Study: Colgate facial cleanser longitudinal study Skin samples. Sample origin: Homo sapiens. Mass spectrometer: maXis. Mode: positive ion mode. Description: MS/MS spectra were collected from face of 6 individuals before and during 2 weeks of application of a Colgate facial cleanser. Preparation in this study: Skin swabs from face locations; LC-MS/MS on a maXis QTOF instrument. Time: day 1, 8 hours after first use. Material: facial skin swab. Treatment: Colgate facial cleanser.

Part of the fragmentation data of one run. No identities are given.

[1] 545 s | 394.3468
117.0652[209]
121.0960[198]
135.1162[152]
159.1189[164]
171.1436[206]
175.1235[119]
209.1517[237]
253.1856[161]
333.2679[141]
333.2917[68]
353.3418[102]
359.2402[116]
365.3338[90]
375.3174[192]
376.2903[169]
378.2670[178]
394.3437[999]

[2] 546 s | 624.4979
308.2228[75]
309.2221[47]
402.3350[59]
540.0007[100]
622.0286[999]
624.4968[367]

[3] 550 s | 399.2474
109.1016[193]
133.0664[203]
169.1223[301]
187.1157[263]
195.1066[146]
199.0733[111]
239.2304[174]
251.1584[57]
287.0160[124]
297.2752[111]
299.1613[999]
299.3254[82]
315.8965[86]
321.2495[181]
329.1906[127]
337.2066[136]
382.4057[127]
383.2888[146]
397.3746[114]
399.2459[783]

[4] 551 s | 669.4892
115.1115[58]
133.0824[63]
135.0812[81]
145.0951[60]
153.0956[88]
157.1270[64]
161.1327[73]
175.1339[133]
177.1023[103]
209.1082[66]
213.1028[65]
218.1537[80]
239.1618[61]
285.0042[99]
286.2000[74]
297.2763[57]
299.0779[98]
307.2718[59]
315.2948[59]
337.2382[68]
344.9866[58]
357.0692[84]
368.3646[59]
369.2623[72]
429.0920[98]
501.3293[67]
667.5400[98]
669.4927[999]

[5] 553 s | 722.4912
101.0939[46]
142.1205[48]
157.1222[51]
173.1184[54]
175.1349[63]
199.2174[60]
200.1673[48]
211.0977[52]
255.1525[50]
327.0792[270]
328.0872[60]
383.1392[290]
384.1439[46]
399.3269[45]
433.3006[46]
439.2060[444]
440.2073[198]
495.2648[569]
496.2643[158]
497.2647[48]
551.3295[360]
552.3323[148]
607.3964[255]
608.3994[128]
663.4520[999]
664.4545[291]
665.4383[78]
720.5970[48]

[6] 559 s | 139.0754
138.0899[323]
138.1112[226]
139.0727[999]

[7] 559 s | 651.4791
85.9348[104]
111.0824[107]
157.0880[87]
173.1494[100]
175.0827[135]
181.0868[122]
186.1455[137]
223.1313[82]
233.1749[90]
234.1797[72]
239.0869[99]
245.2291[94]
256.9411[87]
263.2328[189]
270.2830[85]
280.2592[130]
282.2551[104]
285.0013[140]
298.2769[199]
337.1039[87]
352.2870[74]
369.2530[79]
371.3246[84]
537.4788[84]
635.5770[122]
648.6218[74]
649.4454[127]
651.4808[999]

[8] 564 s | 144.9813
121.9667[487]
144.9841[999]

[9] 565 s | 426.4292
111.1148[61]
115.0744[57]
175.1284[46]
181.0637[17]
195.1362[36]
203.1210[71]
205.1910[60]
238.0425[52]
253.1421[49]
281.1640[42]
281.2139[63]
299.2750[36]
319.2929[56]
324.3023[57]
351.1754[51]
363.3299[80]
364.3641[58]
379.3116[43]
389.1841[60]
403.3458[36]
407.3664[88]
408.4116[50]
409.4048[102]
411.0655[13]
423.3891[46]
426.4255[999]

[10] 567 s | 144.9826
121.9665[950]
131.9624[129]
144.9820[999]

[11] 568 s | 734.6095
112.0727[229]
149.1349[190]
173.1272[334]
177.1241[210]
183.0798[285]
203.1235[187]
203.1755[164]
205.1415[210]
227.2005[272]
229.1007[164]
239.1147[226]
256.2386[341]
269.1674[164]
269.2507[288]
283.2621[465]
291.2055[203]
297.2433[187]
320.3298[183]
326.2821[174]
359.0167[167]
381.2926[252]
541.4125[187]
547.4404[187]
626.4860[203]
677.5527[200]
723.4658[216]
731.5358[279]
734.6193[999]

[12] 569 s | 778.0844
87.0592[71]
157.1215[88]
180.9835[98]
217.1157[101]
227.2005[201]
235.9845[79]
246.9200[65]
248.9248[97]
255.2266[139]
256.2355[113]
257.0537[91]
282.2190[85]
283.2617[81]
292.2369[101]
299.9355[83]
310.2848[83]
347.9983[86]
371.1013[108]
429.9527[95]
439.4507[69]
449.9621[118]
466.4127[90]
562.9700[119]
693.9938[999]
695.0049[132]
736.0430[370]
776.5726[79]
778.0845[205]

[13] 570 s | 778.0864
162.9632[80]
187.1411[64]
227.0947[76]
227.2000[411]
229.2109[59]
231.1681[51]
241.1871[87]
247.1173[59]
255.2321[544]
256.2314[102]
269.2367[57]
297.9401[64]
309.2852[64]
317.9484[62]
349.2606[80]
429.9449[122]
449.9718[102]
521.9589[65]
541.9644[98]
562.9504[59]
579.9833[61]
693.9913[999]
694.9843[158]
736.0328[328]
738.0385[64]
774.5696[54]
776.5646[55]
778.0920[350]

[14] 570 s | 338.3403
97.1011[670]
100.0707[597]
111.1189[853]
125.1263[329]
134.1066[682]
137.0582[999]
142.0922[707]
142.1282[975]
147.1063[195]
225.1524[731]
239.2599[390]
256.2525[475]
301.1705[280]
303.2299[780]
303.2655[695]
321.2106[755]
321.3002[561]
323.0719[414]

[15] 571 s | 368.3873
98.0952[17]
117.0803[15]
123.0794[17]
124.0863[11]
127.0773[16]
135.1160[11]
151.1450[9]
157.0800[17]
158.0859[15]
178.1685[25]
186.1827[21]
187.0234[18]
190.1701[20]
233.2333[10]
267.9999[11]
326.1340[12]
331.2095[14]
340.2010[10]
368.3880[999]

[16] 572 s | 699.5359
101.0996[60]
111.0764[46]
175.1245[46]
199.1667[49]
210.1469[41]
233.1680[45]
237.1513[48]
255.1795[34]
255.2335[43]
261.1862[49]
262.2545[43]
263.2357[50]
268.2686[48]
283.2557[40]
286.2802[64]
293.2059[73]
309.1964[48]
321.2445[36]
351.3899[60]
368.3168[40]
373.0761[38]
417.2264[53]
627.4991[43]
642.5014[40]
680.6125[46]
681.5211[33]
697.5345[64]
699.5380[999]

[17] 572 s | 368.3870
105.0670[11]
123.0785[87]
149.1366[33]
175.1268[41]
191.1775[45]
195.8556[41]
207.0987[44]
210.0784[52]
215.1768[46]
217.1877[63]
237.1007[30]
240.2602[33]
266.9956[52]
285.0083[41]
309.1712[49]
315.2341[30]
324.3023[47]
352.2646[36]
355.0762[42]
366.3564[18]
368.3894[999]

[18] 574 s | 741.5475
87.0453[50]
95.0888[51]
109.1056[34]
157.1256[27]
194.1025[35]
215.1621[32]
225.0513[26]
227.1988[57]
255.2323[50]
280.3028[44]
283.2813[39]
298.0462[26]
299.0722[45]
300.0584[33]
313.2646[25]
381.1034[23]
414.2366[35]
415.0263[21]
430.0931[28]
451.3118[36]
537.5278[25]
604.3941[27]
703.5604[38]
720.5712[28]
737.5912[42]
738.5859[26]
739.5959[39]
741.5467[999]

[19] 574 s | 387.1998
179.0762[196]
182.1272[174]
235.1320[149]
250.0182[228]
268.1615[221]
277.2076[225]
283.0260[161]
296.3253[133]
325.1983[133]
327.0671[126]
327.2223[326]
341.1828[82]
350.2015[60]
354.2152[171]
385.2538[133]
385.2788[126]
387.2016[999]

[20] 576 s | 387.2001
115.0745[157]
119.0880[149]
137.0599[141]
153.0885[170]
155.0863[139]
167.0559[154]
175.2096[55]
181.0802[136]
181.1242[139]
205.1323[188]
283.1561[125]
287.0711[107]
300.0590[112]
327.2177[125]
339.3457[157]
341.1985[146]
367.3022[86]
368.2513[183]
368.3626[167]
385.2142[102]
385.2925[94]
387.1993[999]

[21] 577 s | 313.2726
119.0841[137]
135.1164[169]
167.1405[156]
172.0546[40]
172.2165[48]
181.0862[190]
187.1341[145]
223.0620[100]
254.1346[71]
270.2736[40]
271.1637[190]
276.1933[130]
295.2155[180]
311.1504[151]
311.2236[106]
313.2728[999]

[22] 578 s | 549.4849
93.0685[114]
94.0741[73]
95.0858[166]
97.0671[97]
135.1168[192]
147.1207[84]
151.1167[85]
157.1249[73]
165.0169[82]
169.0857[110]
173.1269[79]
203.1217[113]
225.2126[76]
237.2248[163]
240.2378[76]
241.1228[94]
255.1555[84]
257.2566[87]
276.1914[72]
300.2567[75]
311.2332[94]
314.2738[76]
341.9499[120]
431.4240[73]
533.5396[88]
547.3239[76]
547.3439[88]
549.4836[999]

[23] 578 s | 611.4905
107.0884[62]
113.0607[54]
117.0911[39]
149.1343[51]
157.1219[41]
163.0765[40]
176.0899[46]
207.1193[38]
235.2097[43]
241.0773[47]
248.1555[40]
256.2279[44]
264.2589[39]
281.2418[89]
282.2713[37]
292.2873[43]
297.0775[38]
312.2588[41]
331.2376[37]
339.2879[65]
344.1497[44]
455.2505[38]
575.5529[52]
592.5684[126]
593.5711[90]
608.5237[74]
609.5182[51]
611.4890[999]

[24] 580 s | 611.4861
97.1019[85]
100.0741[46]
109.1036[54]
117.0912[74]
133.0872[74]
183.1295[68]
189.1317[49]
203.1271[60]
213.1853[42]
215.1371[49]
227.1981[58]
229.2132[46]
267.2396[128]
268.2526[57]
281.2497[52]
286.2595[57]
308.2917[88]
323.2834[65]
331.1805[63]
333.2137[58]
357.3387[49]
495.3177[44]
498.4113[44]
577.4173[43]
592.5617[55]
592.5896[52]
594.5528[85]
611.4866[999]

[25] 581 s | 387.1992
155.1059[91]
167.1338[87]
169.0914[95]
181.0558[156]
212.0842[106]
225.0387[57]
239.2007[36]
250.1894[93]
299.0623[49]
332.1443[65]
341.1978[201]
365.3590[40]
385.2141[87]
385.2844[140]
387.1956[999]

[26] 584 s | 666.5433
101.0948[149]
173.1334[109]
175.1472[116]
176.1592[153]
177.1144[126]
181.1418[140]
196.1161[132]
221.0851[163]
231.2075[120]
255.2428[99]
263.2274[107]
264.2236[124]
269.2474[310]
283.2607[111]
291.2208[122]
299.2750[107]
363.2686[116]
402.3381[167]
411.3135[145]
495.2751[180]
551.3253[95]
607.3903[198]
648.5917[114]
663.4446[107]
663.5531[293]
664.4654[136]
664.5256[120]
666.5474[999]

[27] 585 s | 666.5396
95.0868[441]
101.0953[434]
109.0621[411]
121.0993[356]
130.0872[496]
133.0822[620]
155.1067[372]
164.1408[511]
167.1031[411]
227.1274[364]
239.1014[411]
241.2124[821]
255.2379[411]
269.2574[566]
283.2656[999]
285.2017[395]
288.2615[348]
332.2520[480]
333.1744[558]
334.2692[868]
383.1548[449]
402.3394[457]
425.3150[953]
435.3254[341]
437.3702[356]
608.3936[372]
663.5765[348]
664.6207[473]

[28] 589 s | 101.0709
100.0741[216]
101.0697[999]

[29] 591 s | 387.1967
132.0984[264]
155.0966[239]
197.1552[187]
223.8279[40]
225.0391[95]
241.1389[165]
282.0646[169]
320.0807[169]
340.3458[125]
341.3366[62]
367.3277[66]
368.3895[132]
387.1965[999]

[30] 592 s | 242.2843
187.1114[47]
205.1977[75]
225.1150[105]
242.2814[999]

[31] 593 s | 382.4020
99.0451[148]
193.1065[129]
197.0826[176]
249.1829[47]
265.0483[68]
289.1228[160]
321.1620[117]
335.2818[91]
338.3360[113]
382.4075[999]

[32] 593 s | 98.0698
97.0754[101]
98.0719[999]
98.1351[36]

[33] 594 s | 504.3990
111.1149[314]
123.1152[245]
163.1505[276]
177.1643[168]
178.1670[138]
217.1948[191]
219.2208[176]
241.1333[268]
265.1414[145]
270.0302[191]
271.2446[291]
274.2130[222]
282.1220[256]
288.2892[115]
312.2168[195]
326.2208[111]
330.2902[226]
354.2418[142]
359.3114[153]
369.1460[191]
409.3769[172]
443.1603[191]
445.3681[314]
467.4056[168]
468.4210[999]
469.4267[260]
502.3963[210]
504.3963[888]

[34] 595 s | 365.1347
90.9744[92]
91.9786[52]
158.9648[301]
179.0973[77]
184.8881[85]
226.9523[433]
227.9558[79]
229.0970[50]
235.1313[69]
244.0704[71]
252.8574[42]
268.0644[90]
293.1462[62]
294.9327[46]
309.0803[67]
310.0915[41]
363.1942[54]
363.2876[37]
365.1390[999]

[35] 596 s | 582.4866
226.9546[313]
228.2047[206]
242.9227[531]
252.8791[317]
255.2221[111]
268.8269[190]
283.2594[174]
309.0840[214]
309.8983[218]
312.7561[111]
317.2612[198]
334.2637[210]
337.2667[182]
353.0505[182]
362.9533[139]
363.0584[83]
363.9210[48]
364.3008[270]
378.8949[115]
397.3682[178]
443.8710[206]
446.8814[214]
515.8671[210]
534.8608[123]
580.2463[103]
580.4235[222]
580.5003[159]
582.4891[999]

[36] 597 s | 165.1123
107.0603[149]
108.0669[131]
123.0870[196]
139.9847[45]
149.0916[96]
165.1108[999]

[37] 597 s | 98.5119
77.9984[110]
84.9462[169]
87.0048[999]
88.0013[152]
88.9999[158]
90.0124[123]
90.9479[147]
96.0124[187]
97.0079[619]

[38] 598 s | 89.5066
77.9968[85]
87.0042[999]
88.0033[48]

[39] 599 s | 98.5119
77.9998[87]
87.0033[999]
88.0027[121]
90.9476[111]
92.9494[53]
97.0103[267]

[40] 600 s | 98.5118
77.9983[56]
87.0040[999]
88.0053[133]
90.9479[117]
91.9464[47]
95.9786[87]
96.0121[251]
97.0106[74]

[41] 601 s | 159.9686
97.9690[360]
98.9711[128]
113.9649[272]
115.9776[141]
116.9793[128]
118.9687[80]
129.9926[58]
131.9752[352]
132.1696[62]
132.9678[45]
133.9879[60]
140.9462[74]
141.9596[146]
142.9607[74]
143.9550[64]
146.9838[76]
148.9920[73]
149.9830[46]
153.9513[60]
159.9713[999]

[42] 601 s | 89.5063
77.9969[68]
87.0038[999]
88.0040[72]
